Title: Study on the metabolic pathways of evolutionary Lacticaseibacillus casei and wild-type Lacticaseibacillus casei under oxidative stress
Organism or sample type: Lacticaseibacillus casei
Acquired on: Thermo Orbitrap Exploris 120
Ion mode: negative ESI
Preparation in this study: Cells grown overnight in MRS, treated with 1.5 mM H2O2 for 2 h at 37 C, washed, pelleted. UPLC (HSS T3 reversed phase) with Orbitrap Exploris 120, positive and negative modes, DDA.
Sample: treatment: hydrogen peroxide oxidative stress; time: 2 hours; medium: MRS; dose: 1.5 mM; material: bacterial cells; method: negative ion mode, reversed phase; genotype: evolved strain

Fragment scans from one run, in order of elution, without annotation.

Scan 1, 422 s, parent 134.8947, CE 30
#	mass	Height
1	134.8947	999
2	117.9181	9

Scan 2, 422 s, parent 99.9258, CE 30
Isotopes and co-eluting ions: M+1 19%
#	mass	Height
1	99.9258	999
2	83.9310	26

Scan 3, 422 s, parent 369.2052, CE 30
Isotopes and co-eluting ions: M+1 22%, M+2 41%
#	mass	Height
1	94.4933	999
2	52.8257	918
3	79.4662	865

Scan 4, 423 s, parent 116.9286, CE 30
#	mass	Height
1	116.9287	999
2	99.9258	23

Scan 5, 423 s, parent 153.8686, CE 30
#	mass	Height
1	153.8688	999
2	70.9331	12
3	68.4640	12
4	116.0655	11
5	47.5978	10

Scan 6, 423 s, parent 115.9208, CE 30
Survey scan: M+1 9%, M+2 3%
#	mass	Height
1	115.9208	999
2	99.9258	34

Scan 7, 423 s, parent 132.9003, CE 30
#	mass	Height
1	115.9207	999
2	100.9336	242
3	132.9006	148
4	116.9207	23

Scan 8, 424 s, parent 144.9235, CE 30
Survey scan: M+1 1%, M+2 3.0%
#	mass	Height
1	100.9336	999
2	101.9337	18
3	116.9281	11
4	144.9232	11

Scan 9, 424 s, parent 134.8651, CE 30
#	mass	Height
1	134.8670	999
2	117.9180	120

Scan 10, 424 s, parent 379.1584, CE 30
#	mass	Height
1	333.2288	999
2	379.1576	192
3	116.9284	183
4	275.1506	154
5	84.9386	73
6	100.9335	42
7	335.1687	39
8	99.9261	37
9	238.8372	17
10	209.8469	15

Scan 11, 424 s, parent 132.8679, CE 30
#	mass	Height
1	115.9207	999
2	100.9336	259
3	132.8679	170
4	116.9203	14

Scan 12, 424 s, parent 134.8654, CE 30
#	mass	Height
1	134.8670	999
2	117.9180	128

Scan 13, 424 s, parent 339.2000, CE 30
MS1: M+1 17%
#	mass	Height
1	339.1983	999
2	199.8506	46
3	163.1123	34
4	238.8354	25
5	138.8819	13
6	172.0061	12
7	159.1151	10

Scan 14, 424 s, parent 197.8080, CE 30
#	mass	Height
1	197.8081	999
2	162.8392	816
3	160.8421	305

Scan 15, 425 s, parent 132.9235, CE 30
#	mass	Height
1	115.9207	999
2	132.9234	353
3	100.9336	240
4	116.9205	24

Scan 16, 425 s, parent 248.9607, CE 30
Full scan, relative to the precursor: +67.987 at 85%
#	mass	Height
1	112.9856	999
2	60.5391	54
3	221.7325	52
4	102.4255	51
5	76.1937	47

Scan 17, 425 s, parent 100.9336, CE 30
#	mass	Height
1	100.9336	999
2	99.9259	12

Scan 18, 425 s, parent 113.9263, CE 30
#	mass	Height
1	113.9263	999
2	97.9313	39
3	44.9982	37
4	46.0016	17
5	68.9957	6

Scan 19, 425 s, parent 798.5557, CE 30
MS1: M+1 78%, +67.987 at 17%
#	mass	Height
1	116.9286	999
2	114.9341	52
3	99.9258	35
4	117.9291	21
5	100.9338	19
6	112.9855	18
7	255.2324	18

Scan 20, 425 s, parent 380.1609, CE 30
#	mass	Height
1	334.2307	999
2	333.2285	775
3	380.1607	420
4	116.9286	303
5	275.1505	159
6	117.9289	154
7	276.1525	133
8	100.9338	91
9	336.1707	84
10	84.9387	65

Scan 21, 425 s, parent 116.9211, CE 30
#	mass	Height
1	99.9258	999

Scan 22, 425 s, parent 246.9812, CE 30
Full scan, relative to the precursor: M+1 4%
#	mass	Height
1	246.9811	999
2	130.9925	550
3	79.9721	23
4	213.9572	22

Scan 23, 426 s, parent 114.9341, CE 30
#	mass	Height
1	114.9340	999
2	99.9258	55
3	97.9312	20
4	71.0138	13

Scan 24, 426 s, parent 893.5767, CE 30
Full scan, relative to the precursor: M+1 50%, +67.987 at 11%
#	mass	Height
1	893.5751	999
2	171.0065	756
3	152.9959	316
4	801.5282	244
5	116.9288	27
6	96.9694	25
7	100.9335	25
8	802.5310	25
9	144.9237	18
10	199.1698	14

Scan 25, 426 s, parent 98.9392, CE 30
#	mass	Height
1	98.9391	999
2	97.9313	12
3	98.9077	10
4	99.0087	9

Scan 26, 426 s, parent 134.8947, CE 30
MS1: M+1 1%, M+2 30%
#	mass	Height
1	134.8947	999
2	117.9180	7

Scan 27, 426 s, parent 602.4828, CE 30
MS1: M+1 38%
#	mass	Height
1	602.4825	999
2	66.9436	46
3	255.2314	16
4	347.2262	9
5	269.2504	8
6	100.9334	5

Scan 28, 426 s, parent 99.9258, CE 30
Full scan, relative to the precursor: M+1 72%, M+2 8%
#	mass	Height
1	99.9258	999
2	83.9308	27

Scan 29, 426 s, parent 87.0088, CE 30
#	mass	Height
1	87.0089	999
2	68.1119	39

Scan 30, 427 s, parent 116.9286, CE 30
#	mass	Height
1	116.9286	999
2	99.9258	22

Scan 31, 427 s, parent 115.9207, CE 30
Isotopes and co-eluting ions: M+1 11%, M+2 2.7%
#	mass	Height
1	115.9207	999
2	99.9258	35

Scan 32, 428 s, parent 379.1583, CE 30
#	mass	Height
1	333.2286	999
2	275.1508	161
3	116.9285	100
4	379.1580	92
5	238.8360	44
6	84.9387	39
7	226.9443	33
8	100.9342	19
9	334.2337	17
10	99.9254	16

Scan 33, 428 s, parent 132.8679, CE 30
#	mass	Height
1	115.9207	999
2	100.9336	258
3	132.8679	182
4	116.9206	15

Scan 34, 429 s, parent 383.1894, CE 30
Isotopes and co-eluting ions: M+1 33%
#	mass	Height
1	383.1895	999
2	116.9285	555
3	339.1985	173
4	84.9386	153
5	100.9337	153
6	99.9257	50
7	321.1893	46
8	365.1789	31
9	226.9640	28
10	117.9282	25

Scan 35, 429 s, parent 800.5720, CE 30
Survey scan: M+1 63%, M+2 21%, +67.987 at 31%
#	mass	Height
1	116.9285	999
2	117.9288	82
3	99.9258	35
4	118.9270	25
5	281.2485	21
6	279.2342	11

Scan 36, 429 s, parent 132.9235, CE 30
#	mass	Height
1	115.9207	999
2	132.9234	357
3	100.9336	250
4	116.9205	24

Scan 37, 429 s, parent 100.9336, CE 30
#	mass	Height
1	100.9336	999
2	99.9258	12

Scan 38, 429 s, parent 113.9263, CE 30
#	mass	Height
1	113.9263	999
2	97.9315	39
3	44.9982	38
4	46.0014	24
5	68.9957	10

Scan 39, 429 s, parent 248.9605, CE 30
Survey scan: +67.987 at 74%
#	mass	Height
1	112.9857	999
2	226.9467	105
3	78.8929	34

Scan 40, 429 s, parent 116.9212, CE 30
#	mass	Height
1	99.9259	999

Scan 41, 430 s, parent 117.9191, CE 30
#	mass	Height
1	117.9191	999
2	100.9259	182
3	99.9256	85
4	101.9242	52
5	73.0294	44

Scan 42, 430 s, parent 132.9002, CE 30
#	mass	Height
1	115.9207	999
2	100.9336	251
3	132.9006	134
4	116.9206	27

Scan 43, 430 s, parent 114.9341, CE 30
#	mass	Height
1	114.9340	999
2	99.9258	61
3	97.9313	20
4	71.0137	12
5	44.9982	5

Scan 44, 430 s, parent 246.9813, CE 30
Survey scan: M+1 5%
#	mass	Height
1	246.9811	999
2	130.9926	588
3	157.2934	26
4	240.5719	24
5	131.7070	24
6	103.1677	24
7	120.3499	21
8	58.9777	20

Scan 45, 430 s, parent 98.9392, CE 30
#	mass	Height
1	98.9391	999
2	97.9313	14
3	98.9075	10
4	99.0087	7

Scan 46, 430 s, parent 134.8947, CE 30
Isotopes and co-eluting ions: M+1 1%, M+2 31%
#	mass	Height
1	134.8947	999
2	117.9179	8

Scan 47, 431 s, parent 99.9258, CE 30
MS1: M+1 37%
#	mass	Height
1	99.9258	999
2	83.9310	31

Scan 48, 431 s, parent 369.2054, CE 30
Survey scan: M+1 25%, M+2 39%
#	mass	Height
1	300.8093	999
2	168.9896	963
3	116.9290	748
4	217.1393	469

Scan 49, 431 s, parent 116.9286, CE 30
#	mass	Height
1	116.9287	999
2	99.9258	21

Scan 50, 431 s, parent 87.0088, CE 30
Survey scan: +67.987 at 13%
#	mass	Height
1	87.0089	999
2	41.0033	61

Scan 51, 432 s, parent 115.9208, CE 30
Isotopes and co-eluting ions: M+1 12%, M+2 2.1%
#	mass	Height
1	115.9207	999
2	99.9258	33

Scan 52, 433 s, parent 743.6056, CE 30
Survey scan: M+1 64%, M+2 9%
#	mass	Height
1	283.2647	999
2	284.2677	618
3	281.2489	545
4	697.6542	496
5	152.9957	458
6	282.2516	317
7	279.2335	255
8	116.9290	243
9	696.6451	170
10	280.2375	147

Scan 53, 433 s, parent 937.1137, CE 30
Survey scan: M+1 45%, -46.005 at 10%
#	mass	Height
1	100.9336	999
2	144.9235	315
3	171.0070	141
4	116.9285	126
5	152.9964	74
6	868.5661	48
7	869.5563	32
8	281.2476	25
9	101.9346	23
10	467.0684	22

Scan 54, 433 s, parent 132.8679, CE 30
#	mass	Height
1	115.9207	999
2	100.9336	251
3	132.8679	160
4	116.9206	15

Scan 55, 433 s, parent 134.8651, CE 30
#	mass	Height
1	134.8668	999
2	117.9182	133

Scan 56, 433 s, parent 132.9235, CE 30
#	mass	Height
1	115.9207	999
2	132.9234	364
3	100.9336	249
4	116.9206	25

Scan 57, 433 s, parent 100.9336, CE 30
#	mass	Height
1	100.9336	999
2	99.9257	13

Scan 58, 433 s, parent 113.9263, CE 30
#	mass	Height
1	113.9263	999
2	44.9982	41
3	97.9313	39
4	46.0015	27
5	68.9959	7

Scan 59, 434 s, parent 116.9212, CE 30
#	mass	Height
1	99.9258	999

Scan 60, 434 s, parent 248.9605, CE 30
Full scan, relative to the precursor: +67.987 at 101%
#	mass	Height
1	112.9856	999
2	226.9554	103
3	51.0862	43
4	74.2487	39
5	114.3202	35

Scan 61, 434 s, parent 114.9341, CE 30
#	mass	Height
1	114.9341	999
2	99.9258	54
3	97.9313	22
4	71.0139	9

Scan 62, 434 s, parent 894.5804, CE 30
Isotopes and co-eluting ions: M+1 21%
#	mass	Height
1	894.5791	999
2	171.0064	848
3	152.9958	382
4	802.5314	218
5	801.5249	78
6	172.0099	48
7	100.9335	26
8	116.9287	26
9	96.9696	22
10	144.9234	19

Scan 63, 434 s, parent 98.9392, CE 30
#	mass	Height
1	98.9391	999
2	55.0189	5

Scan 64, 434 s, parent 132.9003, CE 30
#	mass	Height
1	115.9207	999
2	100.9336	260
3	132.9006	135
4	116.9206	28

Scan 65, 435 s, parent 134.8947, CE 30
#	mass	Height
1	134.8946	999
2	117.9179	9

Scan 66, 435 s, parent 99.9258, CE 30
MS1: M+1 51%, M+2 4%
#	mass	Height
1	99.9258	999
2	83.9309	26

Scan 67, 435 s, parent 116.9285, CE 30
#	mass	Height
1	116.9286	999
2	99.9258	22

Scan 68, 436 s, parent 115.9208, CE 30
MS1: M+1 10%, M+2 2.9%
#	mass	Height
1	115.9207	999
2	99.9258	37

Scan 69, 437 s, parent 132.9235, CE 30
#	mass	Height
1	115.9207	999
2	132.9234	370
3	100.9336	248
4	116.9204	24

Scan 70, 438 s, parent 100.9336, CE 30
#	mass	Height
1	100.9336	999
2	99.9258	12

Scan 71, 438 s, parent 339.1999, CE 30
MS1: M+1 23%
#	mass	Height
1	339.1986	999
2	199.8502	86
3	238.8355	31
4	163.1126	29
5	146.9390	24
6	200.8516	20
7	247.1292	12
8	106.0366	11
9	56.9310	11
10	52.0818	10

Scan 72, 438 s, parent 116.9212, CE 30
#	mass	Height
1	99.9258	999

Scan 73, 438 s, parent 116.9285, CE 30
#	mass	Height
1	59.0138	999
2	101.9240	376
3	47.9767	92
4	63.0422	77

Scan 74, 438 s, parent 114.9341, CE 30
#	mass	Height
1	114.9341	999
2	99.9258	47
3	97.9312	21
4	71.0138	12

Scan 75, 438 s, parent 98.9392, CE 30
#	mass	Height
1	98.9391	999
2	55.0188	6

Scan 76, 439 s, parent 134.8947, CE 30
#	mass	Height
1	134.8946	999
2	117.9184	13

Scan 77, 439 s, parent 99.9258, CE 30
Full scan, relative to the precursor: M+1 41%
#	mass	Height
1	99.9257	999
2	83.9311	25

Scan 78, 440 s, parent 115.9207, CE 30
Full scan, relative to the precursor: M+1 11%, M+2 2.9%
#	mass	Height
1	115.9207	999
2	99.9258	34

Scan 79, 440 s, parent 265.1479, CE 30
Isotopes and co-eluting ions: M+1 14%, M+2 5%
#	mass	Height
1	265.1477	999
2	96.9601	155

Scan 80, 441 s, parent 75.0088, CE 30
#	mass	Height
1	75.0088	999
2	72.9931	19

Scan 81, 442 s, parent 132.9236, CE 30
#	mass	Height
1	115.9207	999
2	132.9234	358
3	100.9336	236
4	116.9204	24

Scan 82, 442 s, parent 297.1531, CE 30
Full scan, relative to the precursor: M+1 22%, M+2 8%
#	mass	Height
1	297.1530	999
2	162.8846	364
3	118.8948	179
4	206.8747	61
5	226.9391	21
6	204.8591	18
7	176.8635	14
8	102.9333	14
9	190.8904	13
10	183.0142	11

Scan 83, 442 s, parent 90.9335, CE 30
#	mass	Height
1	90.9335	999
2	44.9982	93

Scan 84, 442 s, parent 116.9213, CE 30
#	mass	Height
1	99.9257	999

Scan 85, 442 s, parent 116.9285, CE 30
#	mass	Height
1	116.9286	999
2	99.9257	22

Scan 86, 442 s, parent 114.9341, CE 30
#	mass	Height
1	114.9341	999
2	99.9258	31
3	97.9313	26
4	71.0138	8

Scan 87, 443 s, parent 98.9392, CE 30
#	mass	Height
1	98.9392	999
2	55.0189	8
3	71.0140	7

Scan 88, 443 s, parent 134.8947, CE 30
#	mass	Height
1	134.8946	999
2	117.9180	17

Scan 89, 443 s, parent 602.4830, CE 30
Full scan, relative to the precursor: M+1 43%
#	mass	Height
1	602.4823	999
2	66.9435	49
3	304.9169	9
4	278.2431	7
5	252.9269	6

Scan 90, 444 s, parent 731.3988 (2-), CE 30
#	mass	Height
1	1198.7230	999
2	1199.7280	567
3	255.2332	502
4	535.1102	450
5	1242.7117	259
6	1126.6959	235
7	1084.6840	185
8	620.8518	137
9	281.2507	135
10	403.0643	126

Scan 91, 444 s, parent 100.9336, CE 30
#	mass	Height
1	100.9336	999
2	99.9257	16

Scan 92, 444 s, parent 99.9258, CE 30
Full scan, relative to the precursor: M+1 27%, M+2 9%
#	mass	Height
1	99.9258	999
2	83.9310	21
3	73.0293	6
4	64.9667	5
5	59.0138	5

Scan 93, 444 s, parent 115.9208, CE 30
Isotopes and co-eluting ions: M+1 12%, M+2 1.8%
#	mass	Height
1	115.9207	999
2	99.9258	68

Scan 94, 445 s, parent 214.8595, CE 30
#	mass	Height
1	214.8593	999
2	197.8567	986
3	116.9286	219
4	114.9339	173
5	171.8665	49
6	59.0136	34
7	125.8732	31
8	168.8620	26
9	56.8951	20
10	211.2652	20

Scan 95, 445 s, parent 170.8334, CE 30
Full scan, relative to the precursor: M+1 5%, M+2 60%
#	mass	Height
1	170.8333	999
2	65.0144	23
3	145.9659	13
4	126.8820	13
5	109.0655	11
6	63.9804	11

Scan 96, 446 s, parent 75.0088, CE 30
#	mass	Height
1	75.0087	999
2	72.9930	20

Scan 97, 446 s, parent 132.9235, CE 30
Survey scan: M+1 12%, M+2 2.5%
#	mass	Height
1	115.9207	999
2	132.9234	352
3	100.9336	232
4	116.9206	27

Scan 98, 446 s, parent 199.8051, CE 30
#	mass	Height
1	199.8051	999
2	162.8392	556
3	164.8362	505
4	99.9258	81
5	61.9883	62
6	172.8864	34
7	156.1028	12
8	133.8231	7
9	75.9494	7

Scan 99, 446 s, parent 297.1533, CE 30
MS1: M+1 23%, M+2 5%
#	mass	Height
1	297.1530	999
2	134.8947	498
3	136.8917	179
4	135.8948	58
5	278.8093	21
6	197.8565	18
7	166.9244	17
8	199.8511	13
9	132.9004	8

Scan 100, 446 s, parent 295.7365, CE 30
#	mass	Height
1	134.8947	999
2	132.9002	45
3	164.9272	26
4	136.8916	23
5	295.7373	20
6	135.8952	14
